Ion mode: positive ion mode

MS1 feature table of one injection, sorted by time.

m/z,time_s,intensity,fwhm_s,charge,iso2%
210.036,117,1.6e1,3,-,-
145.015,117,2.0e1,3,-,-
169.014,118,2.4e1,5,-,-
114.971,118,1.3e1,5,-,-
133.107,118,2.9e1,3,-,-
462.259,118,1.4e1,3,-,-
129.038,119,1.0e1,3,-,-
145.932,119,1.4e1,12,-,-
117.934,119,1.1e1,7,-,-
121.068,120,1.8e1,5,-,-
186.959,120,2.6e1,5,-,-
247.124,120,2.2e1,3,-,-
111.021,120,1.6e1,7,-,-
117.939,121,1.2e1,6,-,-
182.974,122,1.3e1,4,-,-
233.152,122,2.4e1,3,-,-
288.203,123,1.3e1,5,-,-
133.107,123,3.2e1,2,-,-
116.071,123,2.6e1,6,-,-
117.935,125,1.3e1,5,-,-
127.037,125,9.1e0,4,-,-
186.959,127,2.5e1,5,-,-
171.029,128,2.2e1,5,-,-
128.953,130,5.1e1,22,-,-
478.114,130,1.8e1,2,-,-
123.045,131,1.0e1,4,-,-
115.964,132,1.4e1,7,-,-
143.958,132,1.2e1,10,-,-
126.960,132,1.0e1,4,-,-
158.003,134,1.3e1,6,-,-
117.937,134,1.2e1,18,-,-
111.024,135,1.3e1,4,-,-
111.985,136,1.0e1,6,-,-
241.884,137,1.0e1,4,-,-
115.966,137,1.4e1,4,-,-
323.067,138,1.1e1,3,-,-
296.125,139,1.2e1,3,-,-
102.017,139,9.1e0,5,-,-
253.127,140,9.8e0,4,-,-
388.218,140,1.3e1,3,-,-
112.962,143,1.3e1,5,-,-
143.966,143,1.3e1,4,-,-
215.139,143,9.2e0,4,-,-
217.157,144,3.2e1,3,-,-
111.983,145,1.6e1,3,-,-
156.969,145,9.1e0,6,-,-
114.970,146,1.7e1,11,-,-
100.510,146,1.0e1,5,-,-
121.086,147,9.1e0,4,-,-
115.965,147,1.7e1,6,-,-
139.985,147,9.5e0,6,-,-
186.961,148,3.2e1,22,-,-
159.969,148,1.1e1,10,-,-
114.973,149,1.3e1,6,-,-
145.931,150,1.3e1,5,-,-
182.978,151,1.0e1,4,-,-
112.018,151,1.5e1,5,-,-
189.955,152,4.6e1,3,-,-
171.029,152,4.6e1,3,-,-
233.982,152,1.0e1,4,-,-
160.959,152,1.1e1,3,-,-
131.053,154,2.2e1,5,-,-
141.962,155,4.8e1,21,-,-
188.041,156,1.8e1,2,-,-
137.060,157,3.2e1,3,-,-
348.180,157,1.1e1,5,-,-
111.020,157,2.8e1,18,-,-
434.161,157,2.4e1,3,-,-
344.081,157,2.4e1,3,-,-
115.963,157,1.3e1,3,-,-
117.938,158,1.5e1,4,-,-
159.964,158,1.1e1,4,-,-
362.197,158,1.0e1,3,-,-
114.969,159,1.5e1,15,-,-
139.021,159,1.0e1,4,-,-
384.012,160,1.1e1,3,-,-
102.092,160,1.0e1,6,-,-
112.959,160,1.4e1,11,-,-
145.933,161,1.5e1,8,-,-
195.124,161,1.4e1,4,-,-
137.023,161,1.0e1,4,-,-
281.152,162,5.1e1,4,-,-
143.961,162,1.5e1,5,-,-
186.962,163,2.6e1,5,-,-
100.508,163,1.1e1,7,-,-
173.131,165,1.4e1,4,-,-
111.989,165,1.2e1,5,-,-
115.965,166,1.7e1,4,-,-
114.974,166,1.3e1,8,-,-
275.889,167,1.1e1,5,-,-
422.144,167,1.2e1,4,-,-
145.930,167,1.1e1,6,-,-
159.029,168,3.0e1,3,-,-
159.967,168,1.1e1,3,-,-
330.997,168,3.3e1,3,-,-
111.985,169,1.5e1,9,-,-
158.002,170,1.2e1,6,-,-
114.970,171,1.6e1,11,-,-
139.022,172,1.0e1,6,-,-
233.155,173,3.3e1,3,-,-
132.101,173,1.8e1,3,-,-
110.018,173,9.1e0,4,-,-
112.016,173,1.0e1,15,-,-
159.967,174,1.1e1,5,-,-
100.507,175,9.7e0,6,-,-
235.147,176,1.8e1,2,-,-
332.220,178,1.7e1,3,-,-
115.965,180,1.6e1,5,-,-
143.962,181,1.0e1,5,-,-
149.958,181,9.5e0,4,-,-
112.955,182,1.0e1,3,-,-
172.001,182,1.0e1,6,-,-
261.134,182,1.8e1,4,-,-
169.982,182,1.6e1,2,-,-
158.000,184,1.6e1,2,-,-
231.174,185,2.8e1,3,-,-
206.050,185,1.6e1,3,-,-
229.156,189,3.0e1,6,-,-
886.197,190,1.2e1,4,-,-
169.980,191,1.7e1,7,-,-
112.957,191,1.4e1,3,-,-
156.963,192,1.2e1,4,-,-
263.144,192,1.3e1,3,-,-
192.068,193,1.6e1,4,-,-
186.959,194,4.1e1,12,-,-
209.094,194,2.1e1,2,-,-
145.932,194,1.8e1,7,-,-
483.048,195,5.0e1,2,-,-
411.094,195,4.9e1,3,-,-
420.149,195,1.6e1,4,-,-
110.017,196,1.1e1,3,-,-
102.088,196,1.0e1,7,-,-
562.246,197,5.1e1,4,-,-
171.992,197,1.2e1,11,-,-
156.969,197,1.2e1,5,-,-
110.021,198,1.2e1,4,-,-
420.135,199,1.4e1,5,-,-
117.936,200,1.2e1,6,-,-
112.957,200,1.3e1,11,-,-
139.026,201,1.3e1,5,-,-
141.961,201,5.1e1,55,-,-
186.958,202,3.7e1,20,-,-
574.248,202,1.0e1,3,-,-
114.972,202,1.6e1,10,-,-
581.151,203,2.2e1,4,-,-
599.155,205,1.9e1,4,-,-
147.051,207,2.0e1,5,-,-
115.967,207,1.4e1,6,-,-
787.223,209,2.0e1,2,-,-
145.932,210,1.8e1,7,-,-
111.022,210,3.8e1,7,-,-
111.985,210,1.8e1,7,-,-
186.959,211,3.9e1,23,-,-
612.167,212,1.4e1,3,-,-
100.512,212,1.0e1,4,-,-
158.006,212,1.5e1,8,-,-
139.991,212,1.0e1,5,-,-
259.103,213,1.1e1,3,-,-
117.090,214,2.5e1,4,-,-
163.100,214,1.8e1,4,-,-
349.107,214,1.1e1,5,-,-
457.111,215,1.6e1,5,-,-
279.137,215,2.1e1,4,-,-
158.000,215,1.2e1,4,-,-
295.132,216,1.5e1,5,-,-
145.935,216,1.4e1,3,-,-
1183.280,217,2.4e1,3,-,-
318.037,217,1.6e1,4,-,-
724.053,217,1.2e1,3,-,-
607.598,218,4.3e1,2,-,-
634.062,218,4.2e1,4,-,-
1162.295,218,4.1e1,2,-,-
680.058,218,2.8e1,4,-,-
338.546,218,2.1e1,3,-,-
582.677,218,2.1e1,3,-,-
171.995,219,1.4e1,7,-,-
130.160,219,1.4e1,4,-,-
112.958,220,1.3e1,5,-,-
468.043,220,1.8e1,2,-,-
467.121,221,3.8e1,4,-,-
449.111,222,3.7e1,4,-,-
145.930,222,1.5e1,5,-,-
156.966,222,1.4e1,4,-,-
401.163,223,4.7e1,2,-,-
621.206,223,3.1e1,2,-,-
773.205,223,2.6e1,5,-,-
111.021,224,3.1e1,7,-,-
147.047,224,2.0e1,3,-,-
255.125,224,1.3e1,2,-,-
169.979,224,1.1e1,5,-,-
100.507,224,9.2e0,5,-,-
143.962,224,9.5e0,5,-,-
115.968,225,1.8e1,5,-,-
158.005,225,1.2e1,9,-,-
159.966,225,1.2e1,3,-,-
141.960,226,4.0e1,13,-,-
112.017,227,1.3e1,19,-,-
102.090,227,9.1e0,6,-,-
452.174,228,1.6e1,3,-,-
156.964,228,9.1e0,2,-,-
